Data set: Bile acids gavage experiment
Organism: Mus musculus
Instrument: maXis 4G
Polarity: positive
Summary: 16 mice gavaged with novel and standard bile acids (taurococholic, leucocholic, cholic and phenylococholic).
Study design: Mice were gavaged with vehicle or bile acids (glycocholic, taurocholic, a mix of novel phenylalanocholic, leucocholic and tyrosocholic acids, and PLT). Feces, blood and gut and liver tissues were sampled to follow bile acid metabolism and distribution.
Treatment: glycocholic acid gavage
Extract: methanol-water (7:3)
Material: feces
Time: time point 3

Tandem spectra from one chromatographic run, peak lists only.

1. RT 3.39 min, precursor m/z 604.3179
116.0756(17); 136.0789(19); 150.0929(41); 151.1010(17); 162.0932(24); 180.1014(26); 206.1174(100); 215.0965(18); 215.1388(20); 216.1231(29); 218.1030(20); 229.1539(16); 234.1351(31); 236.1153(48); 265.1545(30); 275.1741(54); 314.1797(18); 331.1785(24); 341.1635(22); 349.1969(43); 366.2148(25); 377.1884(34); 384.2239(33); 442.2764(24); 520.2804(98); 521.2712(21); 550.2870(36); 604.3196(64)

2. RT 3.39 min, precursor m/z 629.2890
112.0430(10); 129.0607(7); 136.0787(9); 146.0840(22); 154.0512(5); 174.0824(5); 197.0937(8); 198.0767(11); 215.1017(46); 216.1054(10); 230.1004(12); 235.1042(15); 257.1137(100); 258.1132(17); 259.1134(6); 263.1019(6); 289.1387(18); 299.1259(11); 331.1497(5); 350.1295(6); 372.1639(5); 376.1628(5); 386.1574(14); 418.1798(54); 419.1886(11); 436.1997(7); 627.2822(5); 627.3179(5)

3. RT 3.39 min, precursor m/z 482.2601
86.1012(22); 102.0599(11); 110.0747(11); 116.0777(10); 120.0848(10); 129.1054(25); 136.0757(25); 143.1212(10); 147.1155(19); 156.0796(12); 169.0992(14); 169.1365(14); 187.1441(100); 188.1517(20); 197.1347(9); 201.1245(11); 213.0854(12); 215.1402(57); 218.1498(17); 229.1564(15); 249.1593(17); 251.1243(23); 253.1553(15); 255.0752(11); 258.1384(11); 276.1531(14); 407.2077(10); 425.2145(23)

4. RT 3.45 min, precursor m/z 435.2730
86.1011(8); 101.0753(4); 142.1257(5); 155.0835(14); 187.1452(100); 188.1476(8); 204.1357(15); 215.1392(31); 226.1192(30); 311.2045(8); 317.2186(10); 339.2006(10); 388.2544(4)

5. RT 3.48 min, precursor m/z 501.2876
84.0850(16); 86.1003(16); 116.0744(18); 130.0901(56); 136.0757(14); 186.0917(16); 197.1243(19); 201.1266(20); 205.1346(29); 206.1171(100); 209.0934(15); 223.1446(19); 229.1198(18); 229.1508(18); 244.1286(17); 245.1493(43); 246.0876(15); 253.1566(17); 273.1426(34); 277.1879(33); 317.1268(21); 334.2127(38); 352.2210(54); 353.2212(24); 386.2260(22); 425.2388(25); 498.2716(23); 499.2127(21)

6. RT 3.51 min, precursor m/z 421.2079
88.0823(5); 98.1006(6); 100.0812(26); 104.0587(12); 110.0768(10); 118.0887(100); 120.0833(10); 121.0903(4); 123.0621(5); 128.0734(10); 129.1106(5); 136.0801(8); 146.0819(6); 157.1352(8); 180.0787(5); 186.1452(5); 213.1587(11); 215.1355(5); 218.1589(5); 231.1702(73); 241.1557(5); 259.1659(10); 263.1358(5); 272.1243(5); 273.1539(4); 347.2297(4); 406.1812(7); 421.2039(7)

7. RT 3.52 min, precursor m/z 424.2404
86.1010(9); 100.0800(68); 101.0828(6); 110.0755(12); 118.0900(100); 119.0920(9); 120.0844(19); 128.0739(25); 136.0809(7); 159.0944(7); 231.1693(12)

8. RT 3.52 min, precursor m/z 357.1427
97.0669(8); 110.0499(6); 110.0694(10); 116.0764(8); 128.0586(7); 144.0757(9); 148.0770(6); 149.1131(8); 163.0639(7); 167.0137(6); 172.9404(6); 174.0942(9); 175.1226(9); 195.0055(8); 197.1262(9); 210.1479(7); 211.1487(7); 227.0798(49); 242.0645(7); 249.0995(11); 269.1070(7); 283.0672(17); 292.0625(7); 311.0851(7); 327.1451(6); 328.0987(9); 339.1261(10); 357.1434(100)

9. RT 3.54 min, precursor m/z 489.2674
86.1018(7); 88.0808(5); 98.1009(16); 110.0756(7); 116.0736(40); 120.0844(33); 129.1054(4); 133.1062(7); 136.0774(10); 154.0547(4); 166.0581(4); 171.1506(28); 175.1227(5); 180.1122(5); 183.1460(9); 187.0757(6); 199.1441(100); 200.1169(4); 200.1492(18); 227.1372(28); 228.1408(5); 230.0824(5); 236.1299(6); 239.1082(5); 263.1401(12); 279.1329(5); 291.1416(5); 325.0771(4)

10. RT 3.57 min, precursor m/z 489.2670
86.1016(8); 98.0991(12); 116.0743(39); 120.0843(30); 123.0476(11); 130.0890(8); 143.1223(9); 171.1495(33); 173.0890(8); 175.1215(11); 183.1124(7); 183.1502(7); 187.0731(7); 191.0763(8); 197.1293(8); 199.1437(100); 200.1435(16); 201.1223(10); 213.0935(9); 219.0694(9); 227.1380(17); 231.1295(7); 236.1276(30); 243.1331(8); 263.1382(24); 290.1360(16); 296.1294(7); 307.1631(9)

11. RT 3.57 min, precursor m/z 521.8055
86.1027(10); 116.0759(19); 120.0826(41); 121.0886(11); 136.0753(18); 171.1465(34); 175.1178(10); 183.1169(13); 199.1458(16); 204.1345(18); 211.1447(59); 213.1613(11); 223.1097(38); 229.1528(32); 235.1439(11); 239.1392(68); 240.1411(30); 251.1028(26); 257.1504(33); 263.1401(100); 264.1409(35); 272.1653(11); 275.1677(14); 358.1599(15); 360.2420(10); 386.2058(15); 388.2583(12); 457.2216(11)

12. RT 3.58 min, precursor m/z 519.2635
86.1023(11); 116.0748(18); 120.0839(16); 147.1170(7); 171.1521(19); 185.1667(7); 187.1111(11); 199.1433(8); 199.1791(8); 204.1343(8); 211.1441(39); 217.1292(7); 223.1087(14); 227.1741(7); 229.1531(31); 230.1573(6); 239.1389(96); 240.1438(20); 244.1638(7); 251.1051(10); 257.1500(31); 263.1385(100); 264.1381(9); 275.1725(12); 358.1555(7); 359.1794(7); 386.2066(29); 404.2144(15)

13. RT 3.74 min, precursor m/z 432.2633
86.1005(25); 110.0766(11); 116.0750(12); 120.0876(29); 129.1052(24); 130.0889(15); 136.0782(48); 137.0828(14); 146.0824(17); 147.1132(28); 169.1366(12); 173.1322(25); 176.1458(12); 185.1597(13); 187.1053(13); 201.1185(11); 215.0987(18); 216.1217(100); 233.1261(13); 249.1635(19); 250.1640(15); 258.1189(12); 260.1926(11); 279.0955(29); 293.1899(16); 294.1690(12); 378.1633(33); 430.2527(20)

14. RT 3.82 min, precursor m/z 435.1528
110.0755(3); 120.0848(7); 127.0856(2); 130.0862(3); 136.0759(2); 143.1225(2); 155.0810(2); 158.0628(2); 171.0602(2); 177.1067(2); 180.1055(2); 227.0988(2); 241.1154(2); 244.1382(2); 267.1367(2); 288.0665(2); 291.0625(2); 301.1209(2); 305.0922(31); 306.0956(4); 307.0910(2); 333.0873(4); 342.1316(2); 361.0826(4); 387.1349(3); 417.1510(7); 418.1488(2); 435.1540(100)

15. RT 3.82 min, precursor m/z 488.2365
84.0849(4); 86.1030(5); 108.0490(12); 120.0463(9); 120.0854(17); 122.0649(17); 124.0461(6); 126.0558(14); 129.1048(9); 138.0581(25); 166.0529(100); 167.0553(12); 170.1208(9); 180.1035(5); 183.1487(7); 185.1326(6); 210.0756(5); 211.1488(5); 217.1353(14); 233.1350(6); 245.1360(5); 251.1398(4); 277.1564(6); 280.1286(6); 295.1631(18); 341.1696(6); 377.1830(5); 488.2354(18)

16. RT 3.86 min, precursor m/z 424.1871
84.0865(6); 95.0893(6); 110.0756(8); 116.0696(8); 120.0803(6); 124.0820(11); 128.0760(7); 129.1018(5); 133.1078(7); 136.0654(16); 145.1040(7); 154.0806(7); 163.0964(5); 180.1003(100); 181.1120(8); 190.9641(6); 202.1720(6); 215.1418(6); 219.0817(6); 228.0665(7); 254.0663(10); 260.0868(6); 272.0679(6); 293.1848(6); 336.0582(6); 407.2379(8); 408.2228(6); 422.2238(6)

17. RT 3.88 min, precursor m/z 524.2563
93.0716(6); 104.0540(7); 110.0750(11); 116.0750(8); 120.0840(23); 130.0522(12); 130.0909(9); 147.1152(8); 151.0452(6); 162.0929(7); 172.0987(8); 179.0722(6); 180.1030(11); 188.0758(6); 190.1076(12); 200.0929(10); 200.1400(7); 202.1025(6); 215.1404(6); 218.1025(100); 219.1057(14); 222.1217(7); 225.1574(6); 228.0882(9); 245.1133(11); 313.1769(8); 331.1859(19); 339.1157(8)

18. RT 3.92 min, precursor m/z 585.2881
116.0744(5); 120.0841(7); 122.0648(7); 126.0578(5); 138.0578(13); 166.0520(100); 167.0552(7); 251.1397(5); 295.1638(20); 541.2604(5); 585.2917(12)

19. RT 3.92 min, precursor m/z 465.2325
110.0756(14); 120.0836(7); 130.0870(5); 132.0896(4); 133.1010(6); 140.1108(5); 142.0878(7); 156.0745(8); 180.1022(12); 200.0706(4); 201.1221(7); 206.0818(4); 215.1176(5); 217.1336(6); 243.0988(4); 244.0940(6); 253.1172(5); 254.0724(11); 254.1600(5); 258.1129(5); 258.1449(5); 259.1555(5); 272.0892(6); 277.1963(4); 295.0954(5); 377.1495(5); 392.2347(5); 465.2347(100)

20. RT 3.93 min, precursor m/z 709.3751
102.0638(9); 143.1236(12); 180.1044(13); 213.1225(10); 218.1494(10); 227.1040(10); 235.1077(12); 250.1467(29); 253.1268(9); 261.1570(10); 263.1377(13); 267.1717(34); 299.1658(16); 306.1059(9); 333.1246(9); 333.1842(11); 371.1600(76); 379.1729(9); 395.1227(9); 398.1957(16); 404.1982(13); 415.2240(11); 416.2193(10); 419.2014(17); 443.2119(33); 443.2785(9); 465.2135(10); 709.3831(100)

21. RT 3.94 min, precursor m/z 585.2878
120.0842(6); 122.0636(10); 138.0578(7); 166.0519(100); 167.0560(10); 180.1024(5); 251.1390(7); 277.1559(8); 295.1638(22); 296.1632(5); 541.2622(6); 585.2918(18)

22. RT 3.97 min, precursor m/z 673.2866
86.1034(9); 120.0843(14); 136.0777(7); 180.1024(10); 182.0833(12); 197.1268(11); 215.1358(9); 217.1395(7); 228.1326(10); 251.1067(7); 254.1534(7); 271.1124(7); 319.1612(9); 331.1658(8); 343.1666(50); 344.1724(100); 345.1788(24); 411.2210(7); 456.2526(8); 468.2469(9); 469.2534(35); 470.2535(7); 548.2028(30); 549.1975(13); 553.3035(19); 554.3005(7); 670.2809(7); 673.2949(71)

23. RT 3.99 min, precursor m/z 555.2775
120.0863(8); 136.0426(100); 137.0437(9); 180.1034(5); 213.1653(6); 221.1272(10); 249.1204(6); 265.1532(20); 266.1533(6); 293.1511(5); 511.2558(13); 555.2823(14)

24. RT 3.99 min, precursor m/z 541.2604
116.0760(17); 120.0489(14); 120.0854(12); 138.0576(17); 144.1059(45); 152.0726(15); 159.0957(8); 166.0500(33); 180.1134(11); 183.1553(7); 200.1103(8); 200.1437(7); 233.1293(9); 235.1325(7); 236.1231(7); 236.1599(9); 249.1612(7); 251.1386(100); 252.1387(28); 263.1311(9); 273.1176(8); 275.1385(7); 293.0789(7); 307.0929(7); 327.0902(8); 416.2151(8); 444.2007(9); 541.2632(47)

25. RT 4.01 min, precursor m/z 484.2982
86.1019(7); 110.0753(54); 111.0617(6); 111.0800(8); 120.0858(12); 139.1103(6); 156.0771(43); 166.0574(6); 166.0894(9); 180.1050(29); 185.0940(6); 194.1267(6); 203.0770(6); 207.1149(6); 229.1470(9); 235.1195(8); 263.1388(11); 276.1180(10); 318.2162(6); 369.1465(6); 384.2075(7); 422.3038(6); 423.2881(7); 438.3001(34); 440.3075(8); 466.2941(7); 482.2880(7); 484.2969(100)

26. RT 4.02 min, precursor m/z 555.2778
84.0870(9); 86.1012(7); 110.0748(9); 116.0689(7); 120.0838(9); 129.1057(6); 134.0653(18); 136.0421(100); 137.0508(10); 143.1189(7); 155.1159(8); 156.0830(7); 171.1435(7); 180.0678(6); 180.1003(14); 187.1085(6); 199.1822(9); 207.0809(7); 227.1065(6); 233.0775(10); 233.1317(6); 249.1283(6); 259.1700(8); 263.1399(8); 264.1241(7); 265.1518(33); 266.1591(10); 555.2776(12)

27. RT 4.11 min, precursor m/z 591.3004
110.0747(26); 120.0834(25); 123.0473(18); 142.0633(15); 147.1163(13); 166.0640(10); 166.0878(12); 167.0734(12); 169.0986(10); 180.1016(30); 183.1506(10); 188.0921(100); 196.0583(21); 220.1335(21); 222.1125(27); 226.0174(11); 229.1508(10); 244.0937(10); 253.1167(10); 263.1411(12); 264.1343(11); 285.0948(13); 301.1738(43); 309.0762(12); 312.1603(11); 329.1659(25); 363.1937(10); 579.3168(10)

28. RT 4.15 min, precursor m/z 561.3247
116.0772(7); 146.0980(4); 192.1042(100); 193.1076(13); 229.1544(7); 305.1878(21); 306.1927(9); 333.1803(9)

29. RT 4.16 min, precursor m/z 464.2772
86.1036(31); 104.0569(28); 116.0737(36); 120.0820(32); 133.0342(53); 150.0560(58); 156.0800(100); 171.1160(27); 175.1186(54); 180.1031(37); 186.0940(46); 187.0868(31); 187.1251(30); 187.1481(67); 188.1464(28); 189.1157(40); 199.1839(27); 205.1631(25); 215.1379(76); 239.1292(29); 279.1703(26); 401.2939(36); 428.2450(31); 448.1552(31); 449.3192(35); 461.3198(30); 462.2879(32); 462.3236(28)

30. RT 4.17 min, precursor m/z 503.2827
86.1018(8); 112.1152(14); 116.0739(30); 120.0847(20); 127.0919(6); 169.1340(35); 197.1310(8); 213.1605(100); 214.1632(13); 241.1535(17); 242.1579(4); 263.1369(18)

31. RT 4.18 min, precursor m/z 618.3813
86.1027(23); 120.0824(21); 136.0734(12); 180.0996(15); 199.1757(23); 215.1394(25); 218.1049(30); 227.1015(12); 227.1804(15); 233.1262(100); 233.1616(16); 234.1331(25); 242.1508(13); 244.1275(14); 252.1223(13); 261.1239(52); 262.1204(13); 263.1380(23); 295.1636(16); 311.1719(15); 329.1704(12); 331.1786(14); 392.2163(61); 393.2162(15); 428.2548(12); 475.9947(12); 540.0039(43); 558.0086(17)

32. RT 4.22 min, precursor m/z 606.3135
107.0541(7); 116.0754(4); 205.1356(4); 206.1189(100); 207.1193(14); 236.1283(8); 263.1396(5); 277.1907(67); 278.1945(14); 293.1842(8); 299.1407(8); 359.1595(10); 440.2541(50); 441.2523(22); 442.2552(6); 458.2656(39); 459.2676(15); 606.3134(6)

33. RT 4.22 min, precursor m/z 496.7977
104.1090(9); 110.0737(12); 120.0830(10); 126.0280(6); 136.0659(6); 137.0651(5); 155.0828(25); 156.0816(29); 180.1030(5); 183.1489(17); 184.0745(100); 185.0738(7); 192.0996(6); 193.1236(5); 207.1123(6); 211.1485(9); 225.1184(5); 247.1132(5); 266.1691(6); 269.1679(9); 270.1613(5); 302.1589(7); 303.1522(6); 310.2082(5); 415.2388(6); 423.2944(6); 478.2867(11); 495.2591(6)

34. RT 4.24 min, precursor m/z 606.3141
120.0857(7); 205.1342(4); 206.1182(100); 207.1230(10); 220.1362(5); 222.1108(5); 236.1269(11); 263.1405(5); 277.1906(40); 278.1948(5); 293.1832(5); 297.0725(4); 299.1437(4); 357.0954(4); 440.2537(38); 441.2552(12); 442.2512(6); 458.2640(37); 459.2687(5)

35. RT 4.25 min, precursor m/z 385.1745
107.0533(6); 120.0830(14); 130.0684(8); 132.0513(7); 147.0484(9); 171.1239(6); 199.0971(6); 200.1121(7); 206.1243(6); 216.0886(7); 224.1232(6); 225.0543(11); 236.1508(6); 255.1125(72); 256.1173(9); 261.1060(6); 265.0990(7); 282.1089(7); 283.0969(12); 286.0356(8); 286.2013(6); 301.1131(10); 311.0999(9); 312.1061(7); 367.1599(16); 383.2034(9); 383.2739(19); 385.1768(100)

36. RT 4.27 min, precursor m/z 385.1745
105.0710(7); 121.1039(9); 130.0681(9); 131.0880(8); 133.1006(10); 135.1216(12); 141.0717(8); 145.1060(8); 147.0613(7); 151.1134(9); 161.1322(8); 171.0565(10); 172.0860(8); 177.0914(8); 180.1032(7); 186.0991(7); 194.1217(7); 205.0980(8); 214.0802(7); 255.0630(9); 255.1100(37); 256.1170(11); 266.1004(8); 301.1184(8); 311.1073(8); 367.1597(15); 383.2867(7); 385.1732(100)

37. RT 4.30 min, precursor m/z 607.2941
116.0719(15); 120.0833(23); 180.1030(10); 187.0861(7); 200.1436(7); 204.0871(100); 205.0523(8); 205.0915(8); 206.1207(20); 224.1438(7); 227.1769(7); 233.1652(8); 263.1386(22); 277.1917(17); 287.1107(7); 299.0919(11); 299.1533(9); 301.1242(7); 311.1646(6); 317.1670(69); 318.1714(8); 327.1420(12); 333.0604(6); 345.1625(19); 359.1578(11); 360.1681(9); 440.2713(7); 441.2464(8)

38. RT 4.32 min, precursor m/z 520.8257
86.1028(15); 116.0727(13); 120.0833(55); 121.0892(11); 130.0917(12); 171.1142(28); 177.0567(11); 180.1041(15); 197.1340(17); 211.1387(14); 227.1706(18); 233.1637(18); 244.1653(100); 245.1669(10); 261.1571(15); 263.1374(56); 268.1731(15); 318.1808(42); 335.2167(13); 343.2286(12); 355.1234(12); 437.2884(14); 440.2917(27); 464.2708(12); 518.2689(12); 518.2979(15); 519.2833(19); 519.3139(24)

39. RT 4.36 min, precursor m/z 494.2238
84.0851(5); 110.0747(4); 116.0710(7); 120.0829(20); 125.0035(5); 147.1165(5); 175.1101(4); 184.0747(100); 190.0477(6); 191.0619(6); 201.1209(4); 202.0856(37); 203.0913(8); 205.0861(4); 213.1217(5); 245.1049(4); 308.0991(4); 339.1481(4); 355.0745(5); 478.2833(6); 494.2249(14)

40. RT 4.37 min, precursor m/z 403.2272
119.0525(12); 120.0876(10); 121.1027(12); 130.0642(11); 131.0753(7); 131.0885(12); 137.0790(7); 172.9555(8); 173.1333(14); 176.0738(9); 186.0708(8); 194.1214(7); 226.0431(11); 229.0520(7); 244.9844(7); 247.0825(6); 272.0562(7); 276.1218(8); 278.1095(11); 283.0429(7); 288.0287(6); 290.0869(7); 325.0825(11); 331.2068(100); 332.2375(7); 381.2710(6); 401.2874(11); 403.2224(21)

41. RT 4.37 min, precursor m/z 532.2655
116.0752(19); 120.0861(11); 126.0253(9); 161.1356(8); 171.1144(9); 180.1010(29); 227.1824(7); 248.0815(8); 303.1590(10); 305.1758(10); 339.1634(8); 415.2228(7); 449.3072(8); 450.2856(12); 451.3220(8); 460.2483(7); 462.2812(14); 468.2174(8); 472.2075(7); 480.2750(15); 486.2604(20); 487.2952(10); 512.2433(7); 529.3019(7); 529.3558(10); 530.2573(8); 530.3488(11); 532.2667(100)

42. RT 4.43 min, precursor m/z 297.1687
107.0531(19); 110.0639(24); 124.0801(54); 125.0832(21); 126.0945(27); 136.0788(23); 164.0738(47); 166.0879(25); 169.1044(9); 173.1372(14); 178.0845(12); 180.1084(11); 183.0659(9); 198.0912(9); 201.1281(9); 206.1205(12); 209.1163(9); 211.1248(29); 212.1297(14); 225.1362(22); 226.1434(9); 270.1360(18); 271.1445(26); 272.1477(15); 283.1439(15); 284.1473(10); 285.1579(100); 286.1593(30)

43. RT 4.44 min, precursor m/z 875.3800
115.0941(8); 180.1050(13); 193.0909(8); 202.1087(8); 204.0913(13); 209.0788(8); 244.1395(9); 261.1558(9); 267.1674(8); 282.1135(8); 299.1665(9); 374.2454(8); 406.2849(8); 422.1641(8); 437.1712(8); 460.2170(8); 467.1813(8); 482.1475(8); 489.3014(9); 491.1848(7); 511.2751(15); 512.2830(10); 591.3079(9); 593.3315(47); 594.3467(13); 665.3055(11); 749.3625(9); 875.3860(100)

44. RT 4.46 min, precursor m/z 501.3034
98.1013(33); 116.0741(22); 120.0848(8); 132.0833(15); 134.0987(23); 217.1702(53); 218.1703(9); 228.0502(7); 229.1564(7); 245.1640(100); 246.1708(17); 273.1599(22)

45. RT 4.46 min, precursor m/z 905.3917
120.0745(4); 187.1135(3); 195.0702(2); 229.1533(6); 261.1573(3); 265.1649(2); 273.1612(2); 293.0818(2); 293.1482(2); 357.1813(2); 374.2440(2); 401.2324(2); 465.2617(3); 470.3053(2); 483.2390(2); 483.3624(2); 489.3214(2); 490.2040(2); 511.2858(3); 531.2877(2); 532.1728(2); 574.2476(2); 592.2592(2); 593.3290(6); 594.3384(4); 608.2462(2); 903.3839(11); 905.3956(100)

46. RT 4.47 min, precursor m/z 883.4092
116.0736(6); 137.0602(6); 229.1585(8); 250.1423(14); 261.1508(6); 267.1727(10); 297.1645(5); 315.1354(7); 323.0913(44); 324.0905(12); 353.0973(9); 374.2445(6); 420.1550(5); 422.1597(6); 437.1801(6); 439.1843(29); 440.2014(6); 441.2027(6); 493.1982(7); 511.2738(5); 554.2462(7); 589.2487(16); 590.2584(7); 615.2303(9); 617.2477(100); 618.2517(30); 619.2524(5); 620.2758(5)

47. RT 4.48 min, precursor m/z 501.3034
86.1003(6); 98.1006(33); 99.1029(4); 109.1006(5); 116.0738(19); 120.0844(8); 132.0837(24); 134.0975(19); 151.0767(5); 164.0707(5); 180.1031(8); 187.1395(5); 217.0889(4); 217.1714(55); 218.1735(16); 228.0503(7); 229.1567(8); 242.1614(4); 245.1650(100); 246.1681(25); 257.1892(8); 273.1600(37); 274.1586(8); 369.0656(11); 387.0742(18); 498.3233(5); 499.2314(5); 499.3083(6)

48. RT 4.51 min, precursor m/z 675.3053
86.1012(5); 116.0744(8); 137.0639(6); 168.1051(5); 169.0573(5); 180.1073(100); 181.1103(10); 258.1544(6); 276.1126(6); 305.1924(5); 313.1000(6); 314.2271(7); 334.1281(5); 345.1360(5); 383.1342(100); 384.1420(22); 385.1262(8); 387.0736(5); 452.2356(5); 468.2549(5); 470.1975(5); 470.2589(11); 497.1494(5); 552.2690(5); 672.2901(5); 672.3971(7); 673.2833(5); 673.3755(5)

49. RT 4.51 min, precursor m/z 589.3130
343.1064(21); 343.1617(100); 344.1093(9); 344.1693(39); 466.2337(7); 468.2561(7); 469.2406(5); 589.3193(8)

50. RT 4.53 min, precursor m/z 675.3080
83.0867(5); 120.0839(7); 129.0934(6); 137.0642(9); 174.0742(5); 175.1035(6); 177.0499(5); 180.1041(100); 223.1360(5); 271.1262(6); 273.1182(6); 279.1712(5); 303.1710(5); 339.1306(6); 373.2831(5); 383.1309(96); 384.1357(29); 385.1209(9); 386.1221(5); 389.1260(5); 390.1911(5); 428.2301(5); 431.2895(6); 470.2622(18); 471.2601(5); 488.1836(5); 673.2683(10); 673.3394(8)

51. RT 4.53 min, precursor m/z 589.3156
136.0791(4); 299.2003(6); 343.1617(100); 344.1718(55); 466.2270(8); 467.2423(5); 468.2413(8); 589.3186(8)
